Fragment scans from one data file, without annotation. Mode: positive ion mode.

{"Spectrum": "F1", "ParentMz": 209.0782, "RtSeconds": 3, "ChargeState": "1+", "masses": [209.079, 56.966, 69.071, 93.070, 126.128, 123.042, 121.101, 67.055, 195.127, 111.045, 63.967, 107.086, 59.029], "heights": [1000, 100, 73, 69, 67, 62, 61, 61, 60, 58, 57, 56, 50]}

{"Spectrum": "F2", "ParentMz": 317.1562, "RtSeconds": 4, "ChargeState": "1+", "masses": [156.039, 169.047, 97.026, 96.019, 102.092, 240.133, 113.021, 216.123, 317.157, 183.063, 188.029, 211.094, 139.037, 255.120, 123.117, 83.011, 197.078, 176.092], "heights": [1000, 641, 393, 307, 215, 178, 163, 104, 101, 94, 78, 77, 66, 63, 49, 40, 39, 31]}

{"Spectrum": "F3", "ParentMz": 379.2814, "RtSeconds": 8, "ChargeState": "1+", "masses": [379.282, 271.086, 253.075, 229.075, 247.085, 285.101, 84.960, 243.091, 363.747, 212.939, 361.312, 111.948, 206.858, 84.082, 56.993, 216.041, 102.858, 130.905, 125.944, 155.150, 124.841, 56.947], "heights": [1000, 121, 117, 114, 49, 45, 33, 32, 25, 22, 22, 21, 20, 20, 20, 20, 19, 19, 18, 18, 17, 16]}

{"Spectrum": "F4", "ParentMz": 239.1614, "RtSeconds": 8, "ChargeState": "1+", "masses": [239.162, 84.960, 169.047, 95.086, 143.094, 57.071, 89.060, 107.086, 85.065, 236.731, 68.972, 74.895, 51.052], "heights": [1000, 194, 174, 133, 84, 82, 78, 73, 71, 69, 63, 63, 51]}

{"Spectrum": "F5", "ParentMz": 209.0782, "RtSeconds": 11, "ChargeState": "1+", "masses": [209.079, 84.960, 121.102, 95.086, 107.086, 121.063, 153.091, 149.060, 193.123, 163.112, 64.884, 152.944, 172.174], "heights": [1000, 108, 106, 74, 70, 60, 60, 59, 57, 53, 50, 50, 45]}

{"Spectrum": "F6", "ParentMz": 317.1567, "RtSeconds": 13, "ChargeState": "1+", "masses": [156.039, 169.047, 97.027, 96.019, 240.133, 113.021, 102.092, 183.063, 317.158, 211.094, 188.030, 255.121, 139.037, 197.079, 83.011, 216.124, 97.065, 299.147, 123.118, 86.097, 79.016], "heights": [1000, 595, 363, 302, 207, 196, 133, 106, 99, 74, 71, 69, 55, 53, 49, 40, 39, 34, 32, 31, 31]}

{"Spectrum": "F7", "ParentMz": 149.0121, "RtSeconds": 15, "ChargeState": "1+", "masses": [84.960, 121.029, 102.971, 93.071, 121.102, 65.039, 105.070, 107.086, 105.964, 105.034], "heights": [1000, 260, 187, 49, 43, 41, 39, 37, 33, 32]}

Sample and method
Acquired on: Q Exactive
Preparation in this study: Chemical standards in plate wells, analysed by LC-MS/MS on a Q Exactive.
Run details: material: chemical standards (plate 2); run type: standard; method: Q Exactive, re-run after instrument repair
Title: MSMS-Chooser - GNPS00002 CORRECT
